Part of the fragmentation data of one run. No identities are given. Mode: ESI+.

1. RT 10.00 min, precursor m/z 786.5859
124.0834=1
141.0517=1
163.0990=1
169.0668=1
246.1663=1
280.0928=1
348.1860=1
374.2908=1
377.1705=1
450.2182=1
507.2939=1
560.3176=2
562.3240=3
563.2291=1
631.5755=1
672.4340=3
673.4363=3
674.4612=10
675.4767=5
676.4552=2
678.4370=2
730.5215=1
742.5232=1
774.8125=1
783.8702=2
784.0988=2
784.5825=9
786.5887=100

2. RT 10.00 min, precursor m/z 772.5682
179.1027=5
203.0722=5
207.1339=12
222.1530=4
223.0996=4
225.1422=6
226.1506=5
265.0686=6
322.2136=6
323.1995=5
335.2206=37
336.2236=5
345.0734=4
349.2335=4
371.0297=5
378.2581=4
391.2796=18
392.2894=4
394.7352=4
424.2858=7
443.2866=4
508.7545=4
518.3680=5
519.3868=6
573.4117=6
575.4351=6
692.4866=4
772.5724=100

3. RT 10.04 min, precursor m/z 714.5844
169.0496=25
179.0674=13
221.0444=26
222.0489=10
232.0224=9
239.0509=23
241.0710=100
257.0393=8
259.0816=8
297.1333=22
315.1326=9
327.2336=15
329.2497=10
343.1403=11
417.3572=10
426.2586=9
478.3145=8
575.4642=13
605.5475=10
629.5328=8
644.5378=14
652.9979=8
667.4294=10
670.4871=8
670.9569=12
711.4920=12
711.6833=8
712.1497=33

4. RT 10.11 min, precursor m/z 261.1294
107.0798=9
161.0820=9
178.1301=7
182.9862=12
183.0897=12
185.0456=12
186.0576=10
202.8645=10
215.8896=10
220.8681=9
224.1250=14
231.1211=8
232.8757=7
238.9047=6
261.1300=100

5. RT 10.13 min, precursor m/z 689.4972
173.0898=7
199.1170=9
241.0671=10
268.9901=7
271.1107=11
273.1482=14
307.0780=10
335.1068=7
355.1228=7
450.9014=6
465.2370=23
468.2734=7
473.2800=6
497.4078=6
522.4018=7
523.3418=8
533.4203=7
577.3667=34
578.3702=13
578.4026=9
579.3896=9
618.4639=9
658.4709=7
686.1535=13
686.4822=26
686.8124=20
687.1353=18
689.4996=100

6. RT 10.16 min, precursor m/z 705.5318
145.0980=13
176.0754=18
190.1214=14
191.1451=16
214.0050=14
245.1297=13
263.1353=12
276.1639=13
279.1951=12
281.1356=15
286.1422=72
304.1494=38
308.1320=13
321.0547=13
322.1686=65
323.1729=15
350.1528=24
434.2897=57
435.2962=12
463.2833=14
546.4161=13
592.3975=15
645.5263=34
646.5129=14
703.4384=17
703.5132=37
703.5615=23
705.5314=100

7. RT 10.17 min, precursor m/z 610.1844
147.0613=10
149.0426=18
167.0528=8
221.0817=24
222.0829=5
225.0433=6
239.0929=34
240.0948=5
266.9994=47
267.9939=8
281.0481=12
282.0449=7
283.0417=9
285.0097=27
286.0093=10
287.0023=9
299.0612=24
300.0649=11
303.0131=8
326.9644=9
344.9751=6
355.0681=100
356.0667=23
357.0624=18
400.9828=14
401.9820=6
415.0395=8
418.9958=6

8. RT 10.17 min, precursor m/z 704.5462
109.0646=11
138.0654=11
148.0754=11
160.0701=12
190.1248=18
245.1130=22
247.1060=11
258.1782=11
263.1347=16
276.1620=19
286.1129=12
286.1425=72
304.1516=49
322.1622=100
323.1648=24
350.1633=22
351.1648=19
359.0222=13
368.1776=12
369.0107=11
417.2803=16
434.2854=88
435.2893=19
462.2829=49
592.4101=20
645.5024=16
646.5039=12
704.5394=76

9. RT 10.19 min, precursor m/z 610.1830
147.0677=15
149.0427=25
167.0562=14
221.0831=52
222.0832=10
225.0426=13
239.0940=45
240.0963=19
266.9987=37
268.0021=7
268.9974=8
281.0504=26
282.0512=11
285.0114=29
287.0070=6
299.0599=29
300.0590=7
301.0574=8
326.9634=6
344.9738=10
355.0685=100
356.0678=25
357.0679=21
400.9860=25
402.9811=8
415.0324=10
416.0440=7
418.9943=12

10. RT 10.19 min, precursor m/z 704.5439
176.1048=12
188.1091=11
190.1200=25
226.1191=9
245.1142=22
258.1491=13
263.1298=20
276.1540=13
281.1533=9
286.1412=85
287.1439=10
304.1513=60
305.1606=11
322.1636=100
323.1678=24
350.1572=73
416.2837=9
434.2891=73
435.2899=16
462.2856=39
463.2890=17
480.2989=9
546.4316=8
574.4189=10
591.3849=16
592.4146=19
645.5035=9
704.5354=60

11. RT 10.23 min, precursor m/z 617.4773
190.9726=10
219.1685=25
220.1732=26
247.9245=11
259.1775=10
288.9300=9
290.1845=8
290.9185=13
301.1046=20
324.9784=7
336.1263=15
370.8041=12
404.1844=8
455.9829=15
472.2846=10
475.9914=10
505.3470=9
507.2726=8
507.3665=13
540.0051=7
558.0272=12
559.5065=9
572.9211=11
573.3585=15
614.3525=9
614.5680=9
615.5779=13
617.4688=100

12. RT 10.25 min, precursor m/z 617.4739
98.9841=18
101.0653=12
102.0660=25
147.0551=13
177.0116=19
216.9198=12
232.0839=21
250.0930=14
281.1753=19
363.1346=13
369.0198=11
393.2266=11
399.2865=26
404.9693=10
457.9934=11
475.9968=14
487.0580=21
505.3564=33
507.3703=23
512.3426=14
558.0211=37
561.2930=14
583.4187=14
591.2355=15
614.2863=16
614.3725=13
615.5769=52
617.4819=100

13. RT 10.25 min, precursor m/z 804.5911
171.0528=6
193.0747=5
254.9801=5
264.0014=5
287.2667=4
311.2401=4
327.1754=6
362.1996=7
378.0497=6
432.1673=5
461.0270=6
469.2186=5
492.3298=6
538.3021=5
589.5616=5
604.4331=5
689.5508=5
691.4396=7
692.4408=12
692.4728=11
692.5352=5
693.4913=11
704.2748=4
775.1738=5
800.5872=5
802.5716=10
802.6417=5
804.5975=100

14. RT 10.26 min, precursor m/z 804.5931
174.1277=8
231.1905=6
249.1287=6
268.8532=9
275.1676=10
295.1086=7
310.2585=6
311.2369=13
406.2264=11
415.2027=5
492.3266=7
553.2088=9
562.3444=6
593.0477=8
604.4558=14
635.9450=6
650.2302=6
658.5781=7
691.4365=7
692.4655=17
693.4504=8
801.8009=8
802.5043=9
802.5764=11
802.6417=7
802.8207=6
802.8860=9
804.5919=100

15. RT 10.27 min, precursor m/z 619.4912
229.9339=8
248.9163=9
267.9373=8
268.9787=6
269.9358=12
274.9272=8
289.9458=8
291.9378=6
311.9455=9
331.9473=9
349.9570=7
351.9596=13
352.9440=8
391.9698=6
393.9731=21
413.9799=15
415.9691=22
455.9811=17
457.9651=6
475.9886=27
477.9886=24
505.3430=6
507.3601=13
540.0043=100
541.0168=6
558.0148=31
617.4781=12
619.4839=29

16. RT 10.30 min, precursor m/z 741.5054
154.9826=6
156.0741=6
170.0233=8
208.1130=7
291.9846=5
304.9765=9
310.8981=5
359.0049=9
367.1144=6
408.3177=11
427.1759=5
429.2701=6
436.3913=6
441.0539=7
482.3769=7
483.3964=7
520.3790=5
587.4825=6
592.4339=5
598.0009=7
649.3807=5
658.5562=5
681.2615=9
684.5237=7
698.4487=6
739.5303=5
739.5979=5
741.5076=100

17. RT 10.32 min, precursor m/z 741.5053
97.0518=13
192.0566=11
219.1718=22
220.1756=16
265.0492=16
321.1042=15
339.2173=17
359.0024=14
362.6599=10
386.1876=14
398.3001=10
407.2279=14
408.3119=21
471.0340=11
483.3808=13
495.2563=15
519.3875=12
539.4117=11
559.0168=13
587.4165=10
628.9868=11
677.4847=12
685.4376=20
686.4877=12
739.4969=19
739.5583=16
739.7838=13
741.5037=100

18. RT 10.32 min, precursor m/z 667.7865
115.0900=11
126.9612=7
175.1361=12
186.1181=15
190.8784=9
203.1297=7
309.0208=7
311.2894=7
324.0190=7
333.2935=8
337.0991=7
345.1233=6
362.3432=10
371.2391=8
380.2341=7
440.2153=7
468.8623=7
496.2421=11
496.2862=10
497.2592=9
516.9068=7
552.3342=17
555.3928=8
564.9740=7
622.0059=10
651.7535=7
665.3962=11
667.7885=100

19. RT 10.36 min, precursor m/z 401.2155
119.9524=9
126.9662=5
191.9958=5
230.0629=7
248.0716=12
249.0764=5
264.0973=12
268.0886=7
271.1142=7
276.8288=5
298.1165=6
309.0270=5
311.1172=5
319.9781=7
325.1501=7
327.1323=7
332.0364=5
338.0334=6
340.9720=6
344.6627=14
347.2019=6
352.6776=100
353.1753=51
353.6894=10
354.1794=17
354.6878=10
354.9429=6
369.0082=6

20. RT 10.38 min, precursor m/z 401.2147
117.0349=9
118.9668=12
133.9710=11
147.1128=6
246.0976=10
263.0473=11
264.0941=6
271.1026=8
274.0930=5
289.9615=11
293.0194=5
307.9730=9
315.1894=6
325.1486=12
325.6519=11
326.1496=11
327.1359=11
338.9919=6
344.6624=14
345.6608=16
352.6799=100
353.1791=65
353.6784=90
354.1736=18
354.6868=30
360.1875=9
401.2105=7

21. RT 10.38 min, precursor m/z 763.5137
98.0671=11
100.0725=5
100.1150=7
100.8698=4
101.0681=100
101.0875=19
102.1360=9
158.9569=5
177.0004=7
233.0071=4
474.1921=6
551.3269=4
553.3453=5
575.4819=5
607.3823=10
608.2125=6
662.3549=4
663.2730=6
664.3080=23
664.4401=7
703.3295=4
720.4188=5
721.3673=6
745.5291=4

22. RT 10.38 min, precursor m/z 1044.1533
179.0861=8
685.4274=15
690.9141=10
691.4147=100
691.9102=70
692.1087=13
692.2195=10
692.4238=69
692.9169=49
693.4160=31
693.9250=21
694.4134=9
694.9167=11
700.4119=6
701.4252=8
712.9543=10
720.3516=6
763.4738=8
839.3829=6
1022.1052=7
1022.6376=13
1023.1284=25
1023.6442=16
1024.1340=20
1024.6360=6
1025.1503=10
1025.6062=10
1032.1445=6

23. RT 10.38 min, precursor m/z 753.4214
169.1006=5
495.2538=11
496.2904=5
551.3504=6
552.3210=6
591.3568=5
647.4203=26
648.4153=11
662.4388=6
667.3102=5
685.4324=100
686.4355=66
687.4309=7
688.4264=7
691.4109=29
691.8403=5
691.9075=22
692.4251=11
692.9191=12
693.4045=5
720.3201=7
720.3636=8
721.3720=8
722.3798=14
722.4269=5
722.4762=5
723.3621=10
733.9865=6

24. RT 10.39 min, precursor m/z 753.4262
194.9995=10
212.9982=7
278.1887=7
467.2159=5
495.2647=13
496.2580=7
535.2802=6
550.9160=9
584.3317=8
607.2728=7
607.3969=5
608.4000=6
647.4102=11
662.4506=6
663.4796=5
668.3409=6
683.2692=6
685.4359=100
686.4446=54
687.4472=23
691.4146=9
691.9083=9
692.4188=10
692.9333=7
693.4143=8
720.1559=6
749.5247=5
750.4650=9

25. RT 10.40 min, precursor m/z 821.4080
115.9628=5
162.0939=7
235.9503=6
273.0656=6
310.1151=5
425.3254=4
439.2103=5
471.8200=5
477.3185=12
495.2726=9
553.3411=6
590.4833=5
647.4764=4
661.4524=4
663.4259=7
685.4298=100
686.4296=50
687.3404=4
687.4228=5
688.4122=5
696.4220=6
710.5428=7
777.9880=9
817.5828=6
817.6441=5
818.4747=5
818.6210=7
819.5899=6

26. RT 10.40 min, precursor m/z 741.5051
125.1336=11
181.0163=7
217.1234=8
229.0028=5
319.0758=7
367.2145=7
381.3471=5
423.1588=7
440.1880=5
477.0093=6
495.2674=7
505.3272=5
552.3307=7
609.4360=5
612.4008=6
616.4386=7
654.0507=6
658.5410=6
679.4970=9
681.2409=5
685.4377=43
687.4329=8
713.5459=6
728.7035=10
738.4942=8
739.4693=7
739.6780=6
741.5076=100

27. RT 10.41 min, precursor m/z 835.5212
158.9611=9
164.0322=9
166.9875=8
170.1183=8
173.0764=100
174.0819=22
175.0897=13
175.1257=13
223.0707=8
281.0667=8
285.0060=9
286.0101=8
318.0541=8
355.0779=19
356.0661=15
371.1044=8
391.9884=8
430.0861=8
430.1205=10
608.4109=12
616.5123=8
646.4515=8
685.4276=15
686.4456=14
753.4011=8
755.3717=10
785.5032=7
832.6083=13

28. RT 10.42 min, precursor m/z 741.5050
158.9634=5
199.9980=4
207.1626=2
310.1444=5
311.2545=3
319.0558=4
325.3109=4
342.1793=4
352.2393=5
360.2074=4
409.3103=3
437.1126=4
459.3185=3
501.3080=4
511.1614=3
541.0049=3
585.4626=2
603.5116=4
655.4581=3
681.2845=3
685.4319=15
685.4750=10
686.4203=7
734.4922=5
738.1268=3
738.5299=6
739.1926=8
741.5073=100

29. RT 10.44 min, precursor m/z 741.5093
129.9786=3
147.0135=5
205.1153=2
238.1173=3
243.8790=2
247.0437=3
286.9753=3
313.2097=3
333.1261=2
361.9617=3
408.2995=6
446.9283=2
487.2310=2
505.3475=3
527.3438=3
549.1270=2
564.9985=3
573.0710=2
579.4200=3
604.4197=4
616.9719=3
653.4196=3
681.9973=3
684.5970=2
685.4332=8
687.4552=4
738.5204=2
741.5060=100

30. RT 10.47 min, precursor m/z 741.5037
124.9368=2
136.0403=2
210.0043=1
226.9473=1
227.0366=1
236.9875=2
274.0427=2
283.0956=1
291.0096=2
309.1396=2
369.3586=1
389.9917=2
415.9635=2
426.6578=1
447.2952=2
533.1250=3
538.4474=2
571.3276=2
603.4221=2
615.4056=2
686.4515=2
724.4775=2
724.9015=1
737.1937=1
738.5000=1
738.6603=2
739.5008=2
741.5121=100

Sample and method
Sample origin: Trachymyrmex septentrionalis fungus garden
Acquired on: maXis
Material: fungus garden
Method: C18 UHPLC, maXis Q-TOF ESI
Extract: DCM:MeOH 2:1
Project: 20180213 NSF FGA metadata MassIVE
